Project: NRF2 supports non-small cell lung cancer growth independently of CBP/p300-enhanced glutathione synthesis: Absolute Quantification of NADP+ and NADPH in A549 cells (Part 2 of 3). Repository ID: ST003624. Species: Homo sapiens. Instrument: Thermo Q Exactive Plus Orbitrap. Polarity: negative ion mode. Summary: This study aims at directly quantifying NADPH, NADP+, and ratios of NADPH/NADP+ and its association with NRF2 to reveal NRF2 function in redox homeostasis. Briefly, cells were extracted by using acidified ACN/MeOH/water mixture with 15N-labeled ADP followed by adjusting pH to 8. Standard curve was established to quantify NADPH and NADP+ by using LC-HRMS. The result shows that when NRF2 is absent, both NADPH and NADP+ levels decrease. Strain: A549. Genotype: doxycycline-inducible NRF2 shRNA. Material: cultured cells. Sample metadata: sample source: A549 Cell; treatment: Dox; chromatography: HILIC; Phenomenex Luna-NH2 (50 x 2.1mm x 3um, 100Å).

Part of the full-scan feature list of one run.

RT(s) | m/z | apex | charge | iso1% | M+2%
38 | 116.051 | 3.1e5 | - | - | -
38 | 669.480 | 3.0e5 | - | - | -
38 | 365.032 | 2.6e5 | - | - | -
38 | 784.031 | 2.1e5 | - | - | -
39 | 199.170 | 1.7e6 | - | - | -
39 | 662.063 | 1.0e6 | - | - | -
39 | 281.174 | 6.1e5 | - | - | -
39 | 326.141 | 5.8e5 | - | - | -
39 | 244.138 | 5.0e5 | - | - | -
39 | 241.082 | 3.8e5 | - | - | -
39 | 583.120 | 3.7e5 | - | - | -
39 | 182.044 | 3.0e5 | - | - | -
39 | 198.039 | 2.5e5 | - | - | -
39 | 299.202 | 7.2e5 | - | - | -
39 | 375.179 | 3.6e5 | - | - | -
39 | 665.123 | 2.4e5 | - | - | -
39 | 293.176 | 4.8e5 | - | - | -
39 | 243.160 | 4.0e5 | - | - | -
39 | 171.139 | 3.1e5 | - | - | -
39 | 374.042 | 1.7e5 | - | - | -
40 | 157.124 | 1.1e6 | - | - | -
40 | 501.118 | 5.3e5 | - | - | -
40 | 168.067 | 4.3e5 | - | - | -
40 | 836.977 | 4.3e5 | - | - | -
40 | 471.118 | 3.8e5 | - | - | -
40 | 648.048 | 3.4e5 | - | - | -
40 | 430.069 | 2.4e5 | - | - | -
40 | 74.025 | 2.0e6 | - | - | -
40 | 402.038 | 1.7e6 | - | - | -
40 | 401.266 | 1.5e6 | 1 | 20 | -
40 | 320.034 | 1.4e6 | - | - | -
40 | 590.968 | 1.3e6 | 1 | 13 | -
40 | 524.997 | 1.2e6 | - | - | -
40 | 276.992 | 1.1e6 | - | - | -
40 | 194.989 | 1.1e6 | - | - | -
40 | 484.040 | 1.1e6 | - | - | -
40 | 634.994 | 1.0e6 | - | - | -
40 | 664.983 | 1.0e6 | - | - | -
40 | 135.971 | 9.6e5 | - | - | -
40 | 419.114 | 9.4e5 | - | - | -
